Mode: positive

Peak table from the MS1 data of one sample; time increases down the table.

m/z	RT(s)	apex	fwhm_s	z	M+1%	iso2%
557.156	431	4.8e1	4	1	36	-
497.142	433	8.0e1	5	-	-	-
297.221	433	4.3e1	4	-	-	-
112.015	434	3.9e1	26	-	-	-
1461.717	434	2.7e1	8	-	-	-
603.260	434	2.1e1	6	-	-	-
661.271	435	3.9e1	5	-	-	-
616.283	435	2.9e1	3	-	-	-
139.985	435	2.1e1	15	-	-	-
141.961	435	4.8e1	4	-	-	-
659.135	438	4.6e1	4	-	-	-
111.985	438	2.8e1	2	-	-	-
186.955	439	5.3e1	13	-	-	-
112.962	439	2.0e1	7	-	-	-
141.959	440	5.1e1	13	-	-	-
100.508	443	2.0e1	23	-	-	-
111.982	445	2.9e1	6	-	-	-
432.111	445	2.2e1	5	-	-	-
112.955	445	2.1e1	10	-	-	-
396.225	445	4.2e1	4	-	-	-
331.080	445	2.1e1	4	-	-	-
186.958	446	5.1e1	6	-	-	-
115.964	447	2.6e1	4	-	-	-
111.987	447	2.1e1	4	-	-	-
128.952	447	7.1e1	24	-	-	-
115.968	447	2.4e1	10	-	-	-
139.988	447	2.0e1	7	-	-	-
154.989	448	2.5e1	11	-	-	-
599.175	449	2.7e1	4	-	-	-
145.934	449	2.3e1	5	-	-	-
169.976	450	2.3e1	8	-	-	-
193.120	451	2.4e1	4	-	-	-
123.118	451	2.3e1	11	-	-	-
141.961	451	4.6e1	6	-	-	-
283.062	452	6.2e1	4	-	-	-
279.095	452	2.5e1	4	-	-	-
211.132	452	5.3e1	6	-	-	-
511.198	452	4.4e1	4	-	-	-
696.381	455	4.2e1	4	-	-	-
376.303	455	2.0e1	4	-	-	-
362.289	455	6.5e1	6	-	-	-
1097.558	455	5.5e1	3	-	-	-
589.446	455	2.7e1	4	-	-	-
267.067	456	5.7e1	5	1	25	-
736.379	456	3.2e1	4	-	-	-
489.356	456	9.1e1	3	-	-	-
607.457	456	8.5e1	4	-	-	-
625.461	456	7.7e1	4	1	47	-
596.297	456	6.1e1	4	-	-	-
259.206	456	4.6e1	5	-	-	-
167.139	456	4.5e1	4	-	-	-
308.093	456	4.1e1	6	-	-	-
1045.633	456	3.9e1	5	-	-	-
723.407	456	3.2e1	5	-	-	-
885.237	456	3.1e1	4	-	-	-
737.393	456	2.3e1	5	-	-	-
369.203	457	6.5e1	4	-	-	-
1098.551	457	6.0e1	3	1	63	-
313.238	457	5.0e1	4	-	-	-
167.143	457	4.9e1	4	-	-	-
171.101	457	4.7e1	6	-	-	-
710.400	457	3.8e1	3	-	-	-
111.081	457	2.2e1	3	-	-	-
367.158	457	4.3e1	4	-	-	-
301.253	457	3.4e1	5	-	-	-
482.319	457	2.4e1	4	-	-	-
426.170	458	3.7e1	6	-	-	-
257.226	458	2.7e1	5	-	-	-
599.320	460	6.4e1	4	-	-	-
309.174	460	3.0e1	4	-	-	-
141.962	460	2.9e1	3	-	-	-
601.319	460	4.1e1	4	-	-	-
427.191	460	2.9e1	6	-	-	-
280.089	461	3.3e1	6	-	-	-
239.063	461	3.1e1	3	-	-	-
109.099	461	2.9e1	5	-	-	-
137.130	462	8.0e1	4	-	-	-
750.299	462	7.9e1	5	-	-	-
135.116	462	7.1e1	6	-	-	-
273.076	462	7.0e1	6	-	-	-
105.070	462	5.5e1	6	-	-	-
740.350	462	4.5e1	4	-	-	-
761.290	462	4.2e1	4	-	-	-
753.322	462	2.3e1	3	-	-	-
681.422	462	2.0e1	3	-	-	-
749.296	462	8.8e1	4	-	-	-
133.100	462	8.7e1	5	1	14	-
1463.707	462	3.1e1	4	-	-	-
1462.682	462	2.9e1	4	-	-	-
123.080	462	2.9e1	5	-	-	-
762.307	462	2.4e1	4	-	-	-
454.265	462	2.3e1	3	-	-	-
453.272	463	9.4e1	2	-	-	-
273.080	463	7.9e1	5	-	-	-
268.076	463	4.7e1	6	-	-	-
752.295	463	4.6e1	4	-	-	-
310.088	463	3.9e1	3	-	-	-
107.085	463	3.0e1	5	-	-	-
121.101	463	6.0e1	6	-	-	-
277.080	463	2.5e1	5	-	-	-
115.074	463	2.2e1	5	-	-	-
566.304	465	3.0e1	6	-	-	-
112.014	467	4.0e1	7	-	-	-
110.015	467	2.3e1	4	-	-	-
112.960	468	2.1e1	7	-	-	-
186.956	470	5.5e1	7	-	-	-
141.958	471	5.7e1	8	-	-	-
111.984	472	3.4e1	8	-	-	-
128.952	473	6.3e1	9	-	-	-
115.965	474	2.5e1	12	-	-	-
524.264	475	3.6e1	4	-	-	-
576.201	475	2.7e1	5	1	44	-
115.962	475	2.5e1	5	-	-	-
684.259	476	5.2e1	4	-	-	-
505.277	476	9.0e1	5	-	-	-
351.214	476	4.7e1	3	-	-	-
616.376	476	2.6e1	5	-	-	-
293.200	476	2.0e1	5	-	-	-
487.273	477	5.8e1	5	1	30	-
641.247	477	5.1e1	5	-	-	-
623.273	477	2.6e1	3	-	-	-
1169.642	477	2.2e1	4	-	-	-
513.282	477	8.1e1	6	-	-	-
1191.642	477	3.6e1	3	-	-	-
1186.668	477	3.4e1	5	-	-	-
1223.562	477	3.4e1	5	-	-	-
249.060	477	3.3e1	5	-	-	-
231.047	477	2.0e1	6	-	-	-
529.273	478	4.1e1	3	-	-	-
583.301	478	3.5e1	6	-	-	-
299.234	478	8.1e1	5	1	22	-
273.217	478	3.3e1	6	-	-	-
605.293	479	7.6e1	6	-	-	-
511.271	479	3.5e1	5	-	-	-
636.227	479	8.8e1	5	1	49	-
565.295	479	6.1e1	5	-	-	-
128.953	481	5.5e1	4	-	-	-
141.960	481	5.2e1	5	-	-	-
100.508	481	2.1e1	12	-	-	-
130.966	483	7.0e1	49	-	-	-
128.950	484	7.4e1	38	-	-	-
186.956	484	5.9e1	11	-	-	-
154.991	484	2.4e1	4	-	-	-
115.968	484	2.1e1	5	-	-	-
169.980	484	2.4e1	16	-	-	-
159.963	484	2.0e1	8	-	-	-
602.334	485	2.4e1	5	-	-	-
550.310	485	2.5e1	3	-	-	-
141.956	486	5.0e1	4	-	-	-
557.154	486	2.1e1	3	-	-	-
113.964	488	7.6e1	88	-	-	-
149.022	489	4.3e1	3	-	-	-
112.015	490	5.0e1	33	-	-	-
154.986	490	2.7e1	9	-	-	-
141.960	491	6.3e1	39	-	-	-
139.989	491	2.4e1	7	-	-	-
241.881	492	2.5e1	5	-	-	-
110.018	493	3.0e1	37	-	-	-
169.977	496	2.0e1	8	-	-	-
115.965	497	3.1e1	18	-	-	-
139.991	501	2.1e1	7	-	-	-
111.984	503	3.3e1	7	-	-	-
112.958	503	2.0e1	11	-	-	-
366.143	504	2.2e1	5	-	-	-
565.293	506	2.4e1	4	-	-	-
600.336	508	2.7e1	5	-	-	-
636.227	508	2.6e1	6	-	-	-
115.963	509	2.8e1	19	-	-	-
186.957	511	6.3e1	14	-	-	-
265.102	512	8.3e1	4	-	-	-
110.017	512	3.2e1	35	-	-	-
100.507	512	2.6e1	30	-	-	-
169.973	513	3.4e1	4	-	-	-
139.992	513	2.2e1	6	-	-	-
139.985	514	2.1e1	8	-	-	-
111.983	518	3.1e1	12	-	-	-
130.966	519	7.4e1	18	-	-	-
265.100	520	8.7e1	7	-	-	-
169.976	523	3.1e1	15	-	-	-
100.508	523	2.4e1	25	-	-	-
143.958	526	2.0e1	4	-	-	-
159.964	527	2.0e1	4	-	-	-
112.956	527	2.0e1	7	-	-	-
241.880	529	2.0e1	6	-	-	-
128.951	529	6.9e1	28	-	-	-
141.959	532	5.5e1	25	-	-	-
171.995	533	2.0e1	9	-	-	-
169.980	533	2.0e1	5	-	-	-
333.201	533	4.5e1	5	-	-	-
275.200	534	6.9e1	3	-	-	-
241.888	535	2.2e1	4	-	-	-
186.954	536	5.8e1	8	-	-	-
169.977	537	2.5e1	8	-	-	-
130.966	537	6.9e1	64	-	-	-
139.986	538	2.8e1	16	-	-	-
143.960	540	2.3e1	3	-	-	-
154.988	541	2.0e1	4	-	-	-
115.965	542	2.1e1	5	-	-	-
139.982	543	2.7e1	4	-	-	-
112.957	543	2.0e1	7	-	-	-
128.951	543	6.5e1	40	-	-	-
100.507	544	2.7e1	8	-	-	-
433.235	545	6.1e1	4	-	-	-
419.224	545	7.2e1	10	1	23	-
369.166	545	6.7e1	7	-	-	-
433.242	545	5.5e1	6	-	-	-
486.099	546	9.5e1	7	-	-	-
281.101	546	5.9e1	8	-	-	-
489.102	546	3.7e1	8	-	-	-
106.076	546	2.4e1	7	-	-	-
827.263	546	3.5e1	4	-	-	-
147.061	546	2.7e1	7	-	-	-
127.036	546	2.0e1	4	-	-	-
487.097	547	5.1e1	4	-	-	-
222.049	547	2.1e1	4	-	-	-
486.093	547	9.4e1	3	-	-	-
489.224	547	4.5e1	5	-	-	-
288.286	547	4.3e1	7	-	-	-
100.510	548	2.7e1	6	-	-	-
811.306	548	2.1e1	6	-	-	-
797.347	549	3.3e1	5	-	-	-
391.274	549	2.4e1	3	-	-	-
141.956	550	5.3e1	4	-	-	-
433.236	550	4.3e1	3	-	-	-
154.992	556	2.1e1	4	-	-	-
143.958	557	2.2e1	19	-	-	-
186.958	558	5.4e1	16	-	-	-
111.983	558	2.9e1	16	-	-	-
182.980	559	2.4e1	5	-	-	-
115.965	559	2.2e1	5	-	-	-
241.881	561	2.6e1	4	-	-	-
186.958	562	5.6e1	5	-	-	-
100.507	562	2.8e1	22	-	-	-
169.976	562	2.1e1	6	-	-	-
110.017	565	3.4e1	31	-	-	-
113.964	565	7.6e1	45	-	-	-
128.953	565	6.2e1	3	-	-	-
141.956	566	5.9e1	10	-	-	-
111.977	566	2.4e1	5	-	-	-
241.879	567	2.4e1	5	-	-	-
141.960	570	6.5e1	16	-	-	-
111.983	571	2.8e1	6	-	-	-
111.519	571	2.0e1	6	-	-	-
100.510	572	2.1e1	6	-	-	-
110.015	575	3.1e1	6	-	-	-
111.520	576	2.1e1	14	-	-	-
241.882	576	2.1e1	9	-	-	-
186.955	578	5.6e1	14	-	-	-
169.977	578	2.4e1	17	-	-	-
194.118	579	2.9e1	9	-	-	-
184.980	579	2.7e1	4	-	-	-
154.988	579	2.4e1	3	-	-	-
275.196	580	3.1e1	6	-	-	-
111.984	581	2.4e1	2	-	-	-
275.202	582	3.0e1	8	-	-	-
143.960	582	2.8e1	10	-	-	-
139.988	583	3.1e1	17	-	-	-
186.960	584	5.5e1	7	-	-	-
115.964	584	2.5e1	21	-	-	-
333.203	584	2.6e1	6	-	-	-
100.510	586	2.9e1	4	-	-	-
186.956	589	6.2e1	9	-	-	-
139.985	590	3.5e1	6	-	-	-
141.961	590	6.7e1	4	-	-	-
111.982	590	2.5e1	14	-	-	-
183.079	591	9.3e1	10	-	-	-
115.967	591	2.8e1	6	-	-	-
241.884	592	2.3e1	3	-	-	-
184.987	593	2.5e1	5	-	-	-
186.958	596	5.7e1	8	-	-	-
130.965	596	5.0e1	12	-	-	-
143.958	596	2.8e1	19	-	-	-
169.973	596	2.6e1	5	-	-	-
184.983	597	3.1e1	6	-	-	-
171.993	598	2.3e1	3	-	-	-
141.961	599	5.7e1	8	-	-	-
154.987	599	2.0e1	7	-	-	-
110.018	599	4.4e1	83	-	-	-
139.985	601	3.6e1	17	-	-	-
113.964	602	6.8e1	98	-	-	-
446.251	602	6.8e1	6	1	42	-
460.266	602	3.5e1	5	-	-	-
130.966	603	4.6e1	3	-	-	-
141.958	604	5.5e1	10	-	-	-
437.192	604	3.8e1	9	-	-	-
111.520	604	2.4e1	22	-	-	-
415.207	605	6.0e1	7	-	-	-
338.229	607	3.8e1	3	-	-	-
135.115	607	2.2e1	5	-	-	-
130.969	608	4.4e1	6	-	-	-
184.987	608	2.4e1	6	-	-	-
415.203	608	4.8e1	3	-	-	-
318.299	608	2.2e1	4	-	-	-
241.887	609	2.6e1	10	-	-	-
141.957	611	5.4e1	6	-	-	-
112.962	611	2.1e1	5	-	-	-
182.972	611	2.2e1	5	-	-	-
1032.522	613	2.1e1	10	-	-	-
135.116	614	4.5e1	7	-	-	-
368.146	614	4.9e1	15	-	-	-
241.881	614	2.2e1	6	-	-	-
297.241	615	2.2e1	6	-	-	-
705.329	615	3.8e1	7	2	58	-
191.180	615	3.5e1	8	-	-	-
367.141	616	8.8e1	6	2	35	-
677.364	616	5.0e1	7	-	-	-
115.967	616	2.3e1	12	-	-	-
704.325	616	2.8e1	6	-	-	-
660.362	617	4.9e1	12	-	-	-
154.986	617	2.3e1	6	-	-	-
498.305	617	4.3e1	11	-	-	-
184.984	617	2.6e1	5	-	-	-
367.144	618	8.1e1	14	-	-	-
366.145	618	5.1e1	15	-	-	-
376.304	618	2.5e1	3	-	-	-
571.230	618	2.2e1	4	1	41	-
1032.513	619	3.0e1	10	-	-	-
115.964	619	2.3e1	5	-	-	-
733.297	619	2.2e1	3	-	-	-
191.174	619	2.4e1	5	-	-	-
390.322	620	7.0e1	5	-	-	-
184.980	621	2.8e1	5	-	-	-
1033.518	621	2.0e1	5	-	-	-
128.948	622	3.8e1	4	-	-	-
390.317	622	6.2e1	14	-	-	-
376.297	622	2.2e1	6	-	-	-
186.956	623	4.5e1	15	-	-	-
336.263	624	2.1e1	3	-	-	-
497.304	624	9.5e1	6	-	-	-
540.303	625	7.2e1	10	-	-	-
186.961	625	4.5e1	6	-	-	-
492.268	626	7.6e1	11	-	-	-
677.367	626	3.3e1	6	-	-	-
139.991	626	3.2e1	4	-	-	-
128.952	626	5.3e1	5	-	-	-
452.239	626	5.2e1	7	-	-	-
336.256	627	2.2e1	5	-	-	-
617.238	627	4.1e1	4	1	43	-
493.267	627	2.5e1	7	-	-	-
154.984	628	2.0e1	3	-	-	-
115.967	628	2.9e1	14	-	-	-
141.956	629	4.2e1	5	-	-	-
677.375	630	2.4e1	3	-	-	-
540.313	631	4.6e1	5	-	-	-
516.315	631	2.0e1	4	-	-	-
367.143	631	6.1e1	11	-	-	-
659.366	631	3.0e1	4	-	-	-
354.269	632	9.3e1	3	-	-	-
733.297	632	3.0e1	3	-	-	-
366.145	632	2.9e1	7	-	-	-
261.220	632	7.3e1	9	-	-	-
677.367	632	2.1e1	7	-	-	-
497.313	633	4.0e1	10	-	-	-
139.988	633	3.5e1	8	-	-	-
293.208	633	2.2e1	4	-	-	-
367.150	633	6.0e1	6	-	-	-
367.642	633	2.9e1	4	-	-	-
498.284	633	2.5e1	6	-	-	-
673.304	634	2.1e1	4	-	-	-
521.265	634	5.1e1	4	-	-	-
368.146	636	2.9e1	6	-	-	-
497.299	636	4.0e1	3	-	-	-
128.953	636	3.8e1	8	-	-	-
458.263	636	2.5e1	3	-	-	-
354.271	637	7.2e1	9	-	-	-
595.283	637	5.6e1	13	1	45	-
595.273	638	4.9e1	6	-	-	-
286.623	638	2.2e1	18	-	-	-
492.268	638	7.8e1	16	-	-	-
540.302	638	7.6e1	8	-	-	-
617.252	638	5.6e1	11	-	-	-
412.199	638	2.5e1	5	-	-	-
700.361	639	9.2e1	7	-	-	-
366.140	639	2.1e1	4	-	-	-
659.365	639	2.8e1	6	-	-	-
287.620	639	2.1e1	6	-	-	-
141.961	640	5.3e1	5	-	-	-
541.304	640	2.0e1	7	-	-	-
275.199	640	4.1e1	6	-	-	-
432.216	641	2.1e1	6	-	-	-
577.276	641	3.3e1	9	-	-	-
128.952	642	4.5e1	43	-	-	-
143.960	642	3.0e1	13	-	-	-
497.307	643	2.3e1	4	-	-	-
515.317	643	3.5e1	11	-	-	-
130.968	643	3.3e1	11	-	-	-
468.305	643	2.1e1	6	-	-	-
141.959	645	4.8e1	7	-	-	-
115.965	645	2.9e1	5	-	-	-
184.986	647	2.9e1	9	-	-	-
130.964	649	3.3e1	8	-	-	-
184.981	649	2.7e1	4	-	-	-
154.992	649	2.0e1	3	-	-	-
141.963	650	6.8e1	6	-	-	-
412.209	650	2.7e1	7	-	-	-
452.243	650	4.3e1	9	-	-	-
111.519	651	3.0e1	52	-	-	-
351.148	652	3.0e1	8	-	-	-
241.883	652	2.1e1	6	-	-	-
143.961	652	2.5e1	6	-	-	-
